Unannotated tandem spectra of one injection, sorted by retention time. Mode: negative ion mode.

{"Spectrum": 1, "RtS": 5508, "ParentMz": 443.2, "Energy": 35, "peaks": {"151.1": 56, "165.3": 67, "241.2": 69, "267.2": 103, "277.1": 91, "293.0": 103, "327.3": 98, "335.3": 138, "337.4": 151, "341.5": 104, "353.1": 473, "358.1": 58, "370.8": 90, "374.2": 95, "387.3": 999, "388.5": 139, "389.3": 329, "397.4": 90, "399.4": 140, "407.3": 213, "425.1": 699, "426.0": 166}}

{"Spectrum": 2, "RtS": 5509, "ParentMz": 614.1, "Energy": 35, "peaks": {"225.4": 54, "255.9": 72, "277.4": 232, "329.3": 52, "345.1": 140, "399.7": 50, "413.4": 61, "441.2": 103, "474.0": 118, "484.4": 142, "524.1": 88, "543.2": 101, "546.1": 60, "550.0": 101, "567.1": 55, "569.0": 79, "572.3": 76, "581.7": 112, "595.6": 999, "596.8": 442, "598.1": 225, "614.0": 199}}

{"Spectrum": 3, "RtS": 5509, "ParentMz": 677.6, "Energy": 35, "peaks": {"289.4": 301, "400.3": 143, "410.9": 255, "431.2": 148, "529.5": 227, "592.7": 238, "606.9": 275, "610.4": 534, "612.9": 285, "613.8": 256, "623.2": 865, "629.1": 165, "631.3": 872, "635.8": 254, "640.3": 657, "641.5": 999, "655.7": 369, "659.6": 812, "660.4": 195, "663.2": 293, "669.2": 164, "677.8": 882}}

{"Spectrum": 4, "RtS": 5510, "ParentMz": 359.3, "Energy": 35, "peaks": {"341.3": 999}}

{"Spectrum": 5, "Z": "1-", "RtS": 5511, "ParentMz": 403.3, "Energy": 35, "peaks": {"149.1": 64, "261.4": 79, "329.6": 68, "339.3": 281, "355.4": 42, "357.2": 259, "358.3": 66, "359.3": 151, "367.1": 73, "385.2": 999, "386.3": 54, "387.4": 490}}

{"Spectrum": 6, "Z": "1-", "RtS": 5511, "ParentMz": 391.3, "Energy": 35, "peaks": {"327.3": 114, "337.4": 105, "345.2": 999, "347.1": 63, "373.3": 592}}

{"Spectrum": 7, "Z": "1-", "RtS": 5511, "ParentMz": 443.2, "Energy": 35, "peaks": {"160.9": 113, "223.4": 99, "236.9": 111, "243.1": 109, "293.1": 292, "309.6": 120, "335.2": 131, "353.4": 201, "355.3": 146, "369.4": 115, "371.3": 348, "375.0": 509, "380.5": 134, "383.4": 105, "387.5": 999, "389.3": 171, "396.7": 178, "397.6": 428, "399.0": 400, "407.4": 161, "425.0": 957, "426.0": 137}}

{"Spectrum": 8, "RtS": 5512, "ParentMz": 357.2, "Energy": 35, "peaks": {"201.2": 62, "229.1": 89, "243.4": 40, "299.3": 50, "315.3": 61, "323.4": 82, "339.2": 999, "341.4": 150}}

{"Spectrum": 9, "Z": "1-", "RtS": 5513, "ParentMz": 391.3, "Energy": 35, "peaks": {"327.4": 113, "337.1": 48, "345.3": 999, "372.6": 64, "373.4": 418, "374.3": 49}}

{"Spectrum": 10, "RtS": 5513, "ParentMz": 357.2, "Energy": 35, "peaks": {"229.2": 46, "257.2": 45, "271.2": 42, "297.3": 49, "299.3": 43, "339.4": 999, "341.3": 107}}

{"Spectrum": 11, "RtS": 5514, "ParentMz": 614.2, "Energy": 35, "peaks": {"225.2": 269, "371.2": 101, "375.0": 84, "417.3": 160, "423.7": 129, "457.5": 147, "504.3": 102, "549.6": 336, "550.5": 191, "567.1": 131, "568.0": 356, "570.2": 366, "578.6": 75, "585.0": 196, "591.0": 357, "594.4": 69, "595.7": 196, "596.5": 319, "597.1": 94, "598.3": 252, "605.9": 93, "613.8": 999}}

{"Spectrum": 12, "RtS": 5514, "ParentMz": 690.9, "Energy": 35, "peaks": {"251.2": 229, "359.8": 165, "363.0": 50, "425.1": 233, "487.0": 71, "561.1": 52, "573.3": 81, "583.2": 47, "616.0": 97, "627.7": 91, "642.3": 177, "644.7": 999, "651.3": 79, "654.3": 155, "655.2": 61, "672.1": 518, "673.1": 420, "690.7": 822}}

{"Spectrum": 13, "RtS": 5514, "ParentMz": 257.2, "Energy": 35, "peaks": {"93.0": 50, "183.1": 150, "195.1": 63, "197.2": 84, "211.2": 592, "213.2": 242, "221.1": 73, "229.1": 52, "237.4": 48, "239.2": 999, "241.0": 239}}

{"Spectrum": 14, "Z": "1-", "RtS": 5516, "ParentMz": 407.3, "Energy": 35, "peaks": {"329.4": 41, "343.4": 101, "389.4": 999}}

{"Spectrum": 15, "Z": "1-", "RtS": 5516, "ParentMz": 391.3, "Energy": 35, "peaks": {"327.4": 153, "337.3": 59, "345.2": 999, "372.7": 45, "373.4": 411, "374.6": 41}}

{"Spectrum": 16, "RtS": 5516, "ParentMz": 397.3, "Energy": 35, "peaks": {"170.7": 75, "249.3": 82, "251.2": 87, "257.2": 40, "264.2": 41, "265.5": 40, "325.4": 535, "327.5": 50, "329.5": 55, "335.2": 105, "343.3": 668, "351.1": 134, "353.2": 247, "355.0": 144, "359.2": 108, "361.2": 76, "379.1": 999, "380.1": 304, "397.1": 80}}

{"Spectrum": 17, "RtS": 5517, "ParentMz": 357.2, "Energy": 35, "peaks": {"201.3": 40, "229.3": 56, "271.3": 93, "285.2": 51, "297.3": 41, "299.3": 82, "323.3": 68, "339.3": 999, "341.3": 204}}

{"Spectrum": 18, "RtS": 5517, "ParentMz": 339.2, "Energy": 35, "peaks": {"183.1": 101, "271.3": 93, "275.2": 80, "277.2": 42, "285.1": 144, "311.3": 75, "321.3": 999, "321.9": 147, "323.4": 221, "339.2": 77}}

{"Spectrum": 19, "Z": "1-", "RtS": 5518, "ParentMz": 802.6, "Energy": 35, "peaks": {"742.5": 999, "756.3": 134, "764.1": 40, "775.0": 44, "779.7": 57, "784.7": 105, "794.0": 58}}

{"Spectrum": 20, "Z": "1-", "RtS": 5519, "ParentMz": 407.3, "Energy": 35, "peaks": {"343.3": 101, "389.4": 999}}

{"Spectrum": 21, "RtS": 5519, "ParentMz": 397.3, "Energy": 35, "peaks": {"183.2": 56, "249.5": 51, "307.2": 47, "311.3": 74, "315.4": 59, "325.4": 273, "329.1": 187, "343.4": 561, "352.9": 230, "354.2": 136, "360.9": 85, "361.8": 48, "367.5": 41, "379.1": 999, "379.9": 260}}

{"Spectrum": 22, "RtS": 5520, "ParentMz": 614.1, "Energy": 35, "peaks": {"385.5": 179, "452.2": 427, "522.5": 302, "523.2": 248, "525.7": 251, "538.9": 199, "542.4": 574, "549.0": 207, "552.4": 242, "554.8": 286, "559.5": 178, "566.4": 193, "567.8": 579, "569.2": 428, "575.4": 427, "577.3": 196, "578.2": 410, "595.2": 699, "596.1": 999, "596.9": 272, "597.6": 295, "614.2": 453}}

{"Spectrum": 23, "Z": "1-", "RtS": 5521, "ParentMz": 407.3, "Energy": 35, "peaks": {"343.3": 107, "389.3": 999}}

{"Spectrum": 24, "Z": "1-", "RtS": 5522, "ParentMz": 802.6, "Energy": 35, "peaks": {"742.6": 999, "766.6": 42, "784.1": 59, "797.6": 63}}

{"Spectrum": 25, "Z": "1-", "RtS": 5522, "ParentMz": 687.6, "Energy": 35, "peaks": {"641.9": 999}}

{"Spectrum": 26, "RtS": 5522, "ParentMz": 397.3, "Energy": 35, "peaks": {"251.2": 117, "267.3": 48, "301.0": 70, "325.3": 221, "333.2": 75, "335.4": 83, "339.3": 86, "343.3": 387, "353.0": 154, "353.6": 52, "359.3": 84, "363.2": 52, "377.4": 139, "379.1": 999, "379.9": 215}}

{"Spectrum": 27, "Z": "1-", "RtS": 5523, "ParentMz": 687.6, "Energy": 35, "peaks": {"581.1": 376, "617.4": 84, "619.9": 40, "642.1": 392, "642.8": 999, "644.9": 55, "669.9": 185, "671.5": 110, "672.6": 162}}

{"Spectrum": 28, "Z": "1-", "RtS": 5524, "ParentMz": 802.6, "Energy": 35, "peaks": {"742.6": 999}}

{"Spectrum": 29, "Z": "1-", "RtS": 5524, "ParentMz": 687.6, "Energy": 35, "peaks": {"641.8": 999, "669.5": 70}}

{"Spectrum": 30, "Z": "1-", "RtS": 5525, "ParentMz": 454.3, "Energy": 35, "peaks": {"407.4": 120, "408.4": 999, "435.8": 75}}

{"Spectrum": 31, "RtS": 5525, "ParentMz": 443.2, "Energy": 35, "peaks": {"176.9": 77, "189.3": 72, "233.2": 59, "257.1": 53, "277.4": 181, "283.2": 62, "295.4": 89, "309.4": 70, "335.6": 69, "353.5": 551, "355.2": 90, "363.1": 67, "375.0": 73, "387.4": 999, "388.3": 59, "389.5": 312, "397.5": 68, "399.1": 400, "407.3": 114, "425.2": 725, "427.3": 91, "437.5": 96}}

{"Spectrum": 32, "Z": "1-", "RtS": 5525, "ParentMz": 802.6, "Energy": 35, "peaks": {"670.8": 81, "722.5": 52, "742.7": 164, "743.7": 999, "758.1": 90, "767.5": 48, "785.1": 96}}

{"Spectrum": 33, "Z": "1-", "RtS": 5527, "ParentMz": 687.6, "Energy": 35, "peaks": {"629.8": 47, "641.8": 999, "651.0": 51, "669.2": 132}}

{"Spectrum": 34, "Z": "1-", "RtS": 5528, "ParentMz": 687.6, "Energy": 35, "peaks": {"581.1": 45, "602.5": 45, "623.8": 84, "642.6": 999, "647.1": 70, "670.2": 186, "672.2": 98, "687.9": 45}}

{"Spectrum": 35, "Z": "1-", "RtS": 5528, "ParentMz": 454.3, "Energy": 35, "peaks": {"407.2": 51, "408.4": 999, "436.0": 79}}

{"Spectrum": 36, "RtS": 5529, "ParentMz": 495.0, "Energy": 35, "peaks": {"431.1": 999}}

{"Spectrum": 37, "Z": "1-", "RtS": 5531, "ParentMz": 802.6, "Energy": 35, "peaks": {"742.5": 663, "743.6": 999, "747.7": 48, "756.9": 42, "762.8": 46, "765.5": 55, "775.5": 50, "785.1": 117, "785.9": 86}}

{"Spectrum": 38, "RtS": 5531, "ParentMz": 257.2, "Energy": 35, "peaks": {"171.2": 68, "185.1": 79, "195.0": 53, "197.2": 41, "211.2": 752, "213.1": 318, "220.9": 60, "237.1": 94, "239.0": 999}}

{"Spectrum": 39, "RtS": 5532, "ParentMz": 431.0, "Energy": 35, "peaks": {"169.0": 688, "231.1": 325, "257.3": 240, "274.1": 106, "281.1": 621, "301.1": 152, "317.0": 94, "339.3": 184, "340.6": 562, "341.4": 325, "342.4": 242, "343.4": 112, "375.3": 90, "384.9": 146, "385.5": 122, "391.0": 98, "400.1": 114, "403.2": 188, "412.4": 473, "413.3": 999, "414.3": 103, "430.9": 117}}

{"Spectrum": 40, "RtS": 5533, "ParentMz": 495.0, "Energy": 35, "peaks": {"431.1": 999, "477.4": 55}}

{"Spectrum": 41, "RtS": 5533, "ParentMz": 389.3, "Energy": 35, "peaks": {"343.2": 51, "371.4": 999, "372.3": 115, "373.4": 87}}

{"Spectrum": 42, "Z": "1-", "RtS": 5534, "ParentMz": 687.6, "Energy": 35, "peaks": {"431.2": 52, "444.8": 47, "490.4": 66, "581.1": 211, "620.4": 184, "642.7": 999, "652.1": 57, "670.3": 111}}

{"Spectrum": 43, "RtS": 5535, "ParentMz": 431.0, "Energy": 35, "peaks": {"160.9": 106, "169.0": 829, "178.0": 108, "231.0": 105, "242.3": 150, "257.4": 144, "281.0": 999, "315.0": 92, "335.1": 98, "339.3": 359, "341.4": 95, "358.4": 122, "360.1": 101, "373.3": 114, "385.0": 330, "387.2": 292, "396.4": 131, "412.7": 709, "413.4": 449, "414.3": 242, "415.3": 235, "421.5": 157}}

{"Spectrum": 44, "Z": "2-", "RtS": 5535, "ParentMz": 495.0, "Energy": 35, "peaks": {"431.1": 999, "477.3": 57}}

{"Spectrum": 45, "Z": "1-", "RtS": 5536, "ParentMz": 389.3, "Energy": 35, "peaks": {"343.2": 44, "371.4": 999, "372.3": 132, "373.3": 136}}

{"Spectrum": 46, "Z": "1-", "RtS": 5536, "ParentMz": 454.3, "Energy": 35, "peaks": {"407.3": 160, "408.4": 999, "436.0": 53}}

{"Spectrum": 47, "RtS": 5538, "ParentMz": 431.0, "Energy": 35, "peaks": {"168.9": 693, "257.3": 189, "270.1": 190, "281.0": 451, "300.2": 67, "313.3": 75, "339.3": 438, "340.3": 179, "341.6": 348, "342.4": 141, "359.2": 60, "364.2": 62, "384.7": 181, "387.2": 159, "388.1": 92, "389.4": 71, "392.2": 95, "393.7": 91, "411.2": 151, "412.5": 162, "413.2": 999, "415.3": 147}}

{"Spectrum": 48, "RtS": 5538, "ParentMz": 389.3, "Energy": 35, "peaks": {"343.2": 46, "371.3": 999, "372.3": 104, "373.4": 113}}

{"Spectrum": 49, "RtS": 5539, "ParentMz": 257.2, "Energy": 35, "peaks": {"130.0": 51, "172.9": 48, "211.3": 584, "213.2": 456, "216.4": 103, "219.0": 101, "229.1": 57, "237.9": 61, "239.0": 999, "240.8": 78}}

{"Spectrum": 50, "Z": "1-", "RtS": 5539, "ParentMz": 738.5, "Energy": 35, "peaks": {"279.4": 999, "396.1": 51, "458.6": 235, "488.8": 89, "694.3": 109, "696.5": 43, "699.7": 42, "720.2": 151, "720.9": 67, "721.7": 44, "729.7": 70, "738.4": 149}}

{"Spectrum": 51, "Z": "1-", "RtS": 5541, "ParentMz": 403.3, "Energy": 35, "peaks": {"149.0": 65, "339.4": 131, "341.5": 67, "357.4": 79, "359.0": 123, "365.2": 54, "367.2": 72, "371.2": 114, "385.4": 999, "387.4": 362, "389.4": 70, "399.4": 63}}

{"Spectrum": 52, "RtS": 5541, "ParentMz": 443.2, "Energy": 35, "peaks": {"235.3": 60, "243.1": 86, "249.3": 61, "258.4": 72, "259.6": 74, "269.3": 68, "293.2": 180, "309.3": 63, "337.4": 118, "353.3": 358, "375.0": 150, "380.5": 85, "381.5": 85, "387.5": 999, "389.0": 309, "397.1": 200, "407.3": 100, "415.6": 133, "425.1": 727, "426.0": 66, "427.4": 139, "436.1": 77}}

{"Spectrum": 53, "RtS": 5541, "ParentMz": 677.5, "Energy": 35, "peaks": {"412.0": 91, "425.3": 56, "443.6": 211, "448.3": 230, "503.1": 207, "587.2": 56, "593.0": 174, "600.2": 163, "605.1": 118, "609.1": 148, "613.1": 233, "614.0": 95, "623.3": 75, "631.1": 999, "633.2": 605, "634.3": 234, "640.5": 82, "641.3": 125, "642.4": 449, "659.5": 424, "660.4": 659, "677.3": 298}}

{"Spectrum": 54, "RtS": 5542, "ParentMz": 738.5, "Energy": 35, "peaks": {"279.4": 999, "402.1": 42, "453.8": 83, "458.4": 66, "476.2": 102, "555.1": 40, "624.5": 49, "633.4": 52, "665.3": 66, "684.1": 82, "692.3": 52, "703.2": 68, "706.1": 59, "720.1": 180, "721.2": 101, "738.7": 72}}

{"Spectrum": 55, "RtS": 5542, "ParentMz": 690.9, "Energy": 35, "peaks": {"434.9": 175, "470.2": 85, "532.3": 69, "562.6": 103, "582.0": 46, "585.5": 178, "587.5": 166, "601.2": 103, "605.7": 122, "629.9": 189, "638.6": 94, "644.7": 999, "647.2": 117, "658.9": 76, "672.4": 247, "673.1": 91, "673.8": 241, "675.9": 69, "682.0": 159, "690.8": 779}}

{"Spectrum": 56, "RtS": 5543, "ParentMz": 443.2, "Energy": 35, "peaks": {"237.2": 87, "243.1": 108, "277.4": 103, "293.2": 339, "295.3": 89, "337.2": 80, "353.4": 579, "354.4": 72, "355.2": 151, "361.6": 89, "370.9": 262, "371.6": 117, "381.3": 73, "387.3": 999, "388.5": 293, "389.4": 318, "397.1": 107, "399.3": 76, "403.6": 68, "407.4": 174, "425.2": 618, "426.0": 186}}

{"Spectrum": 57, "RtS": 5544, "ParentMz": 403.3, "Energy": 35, "peaks": {"149.0": 120, "313.3": 51, "339.4": 336, "357.0": 179, "359.3": 69, "366.3": 46, "372.3": 41, "380.6": 85, "385.2": 999, "387.5": 542}}

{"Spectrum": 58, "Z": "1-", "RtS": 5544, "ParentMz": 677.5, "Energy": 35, "peaks": {"257.8": 108, "287.1": 104, "291.2": 247, "395.4": 248, "466.0": 116, "467.4": 64, "471.3": 140, "569.3": 144, "593.2": 622, "609.3": 449, "613.2": 124, "619.5": 77, "631.2": 286, "631.8": 90, "632.9": 173, "641.4": 275, "658.7": 697, "659.6": 434, "660.4": 999, "669.0": 348, "677.8": 446}}

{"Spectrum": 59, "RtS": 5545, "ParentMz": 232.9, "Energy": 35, "peaks": {"214.9": 999, "233.1": 40}}

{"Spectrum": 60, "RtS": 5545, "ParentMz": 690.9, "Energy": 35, "peaks": {"378.4": 142, "421.9": 123, "445.6": 287, "489.5": 290, "513.9": 225, "525.0": 150, "548.1": 474, "582.2": 324, "591.5": 183, "600.3": 338, "617.7": 129, "625.6": 133, "644.5": 999, "645.6": 511, "646.2": 199, "650.3": 124, "654.7": 332, "672.3": 660, "673.0": 348, "675.4": 189, "681.3": 140, "690.9": 863}}

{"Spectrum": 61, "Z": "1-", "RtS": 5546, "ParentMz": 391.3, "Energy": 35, "peaks": {"327.3": 228, "337.3": 113, "345.3": 999, "373.3": 385, "375.4": 48}}

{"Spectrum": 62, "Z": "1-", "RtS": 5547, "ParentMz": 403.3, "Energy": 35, "peaks": {"241.2": 60, "293.2": 42, "311.4": 92, "317.0": 55, "325.7": 63, "337.5": 76, "339.3": 320, "345.1": 41, "357.3": 183, "359.3": 110, "360.8": 91, "367.3": 59, "369.2": 71, "371.7": 46, "385.3": 999, "386.2": 127, "386.8": 113, "387.5": 555}}

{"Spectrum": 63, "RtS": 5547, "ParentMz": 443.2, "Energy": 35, "peaks": {"172.8": 91, "225.1": 94, "237.1": 102, "253.3": 68, "255.4": 106, "277.2": 134, "293.1": 302, "294.2": 94, "311.3": 79, "335.4": 184, "339.4": 71, "353.4": 146, "374.1": 89, "387.4": 999, "388.4": 103, "389.6": 367, "397.4": 224, "399.3": 157, "407.4": 395, "424.4": 158, "425.4": 369, "433.9": 169}}

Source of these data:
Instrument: LTQ-FT (Thermo Fisher Scientific)
This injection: blank or medium control
Study: LC-MS analysis of parsley
